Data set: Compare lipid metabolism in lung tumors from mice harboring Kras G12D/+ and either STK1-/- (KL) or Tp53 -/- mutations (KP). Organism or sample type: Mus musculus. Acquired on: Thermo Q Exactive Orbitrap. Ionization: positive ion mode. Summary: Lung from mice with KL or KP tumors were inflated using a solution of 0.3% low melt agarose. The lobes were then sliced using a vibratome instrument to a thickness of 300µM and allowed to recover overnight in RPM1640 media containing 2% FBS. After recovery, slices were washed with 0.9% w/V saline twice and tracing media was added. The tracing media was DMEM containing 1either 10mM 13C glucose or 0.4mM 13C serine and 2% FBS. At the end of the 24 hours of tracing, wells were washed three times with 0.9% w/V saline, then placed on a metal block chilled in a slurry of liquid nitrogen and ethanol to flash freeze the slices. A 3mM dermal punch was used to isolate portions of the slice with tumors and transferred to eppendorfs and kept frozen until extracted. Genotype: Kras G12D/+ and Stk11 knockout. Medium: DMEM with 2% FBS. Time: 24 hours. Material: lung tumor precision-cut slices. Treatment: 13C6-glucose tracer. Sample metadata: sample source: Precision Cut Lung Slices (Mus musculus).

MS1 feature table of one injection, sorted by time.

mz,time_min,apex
999.740,17.37,1.5e6
933.858,17.38,4.3e6
956.768,17.40,2.8e6
765.670,17.40,1.5e6
962.901,17.40,9.9e5
932.854,17.41,1.7e6
953.757,17.44,2.1e6
1007.874,17.44,1.2e6
930.848,17.46,5.7e6
724.527,17.46,1.6e6
960.894,17.47,3.6e6
865.795,17.47,1.1e6
900.765,17.48,1.3e6
862.786,17.48,1.0e6
782.723,17.49,2.3e6
912.776,17.50,1.0e6
931.851,17.52,3.6e6
987.905,17.52,2.1e6
858.782,17.52,1.0e6
856.775,17.53,5.3e6
898.787,17.53,4.0e6
984.896,17.53,2.2e6
912.838,17.53,1.4e6
936.838,17.53,1.1e6
950.780,17.55,1.7e6
985.899,17.56,1.7e6
862.822,17.58,2.1e6
881.778,17.58,2.7e6
942.702,17.58,2.4e6
962.792,17.58,1.5e6
800.712,17.59,1.7e6
669.637,17.60,3.1e6
932.768,17.60,2.8e6
752.728,17.60,1.1e6
903.811,17.62,1.1e7
941.699,17.62,3.7e6
857.778,17.62,3.3e6
972.788,17.62,2.5e6
953.822,17.62,1.8e6
905.757,17.62,1.3e6
943.706,17.62,1.1e6
860.762,17.62,9.8e5
823.748,17.63,3.5e6
901.716,17.63,1.9e6
898.768,17.63,1.2e6
906.791,17.63,1.1e6
963.795,17.63,1.0e6
989.912,17.63,9.3e5
882.754,17.64,9.7e6
847.748,17.64,5.1e6
902.805,17.64,4.6e6
933.800,17.64,2.3e6
935.745,17.64,1.7e6
886.823,17.64,1.1e6
971.783,17.65,8.0e6
858.754,17.65,4.9e6
826.697,17.65,3.2e6
1203.335,17.65,1.1e6
668.634,17.67,6.4e6
874.751,17.67,1.3e6
899.709,17.68,1.1e7
973.725,17.68,8.6e6
989.699,17.68,2.7e6
674.592,17.68,1.6e6
825.694,17.69,5.7e6
851.700,17.69,1.7e6
1204.333,17.70,1.2e6
1202.334,17.70,1.0e6
998.779,17.70,9.1e5
916.687,17.71,1.8e6
664.602,17.71,1.3e6
849.694,17.72,1.1e7
886.761,17.72,1.3e6
915.684,17.73,2.6e6
841.668,17.73,1.2e6
673.589,17.74,2.8e6
936.776,17.74,1.3e6
865.668,17.75,2.6e6
1010.792,17.75,1.2e6
990.702,17.77,1.8e6
734.570,17.88,6.5e6
813.685,17.88,2.3e6
815.701,17.88,2.1e6
760.586,17.88,1.7e6
758.570,17.88,1.4e6
718.575,17.88,9.2e5
812.544,17.99,5.4e6
836.545,17.99,3.3e6
808.514,17.99,1.2e6
790.560,17.99,4.1e6
788.545,17.99,1.8e6
762.529,18.01,2.1e6
784.513,18.01,1.8e6
834.527,18.01,1.1e6
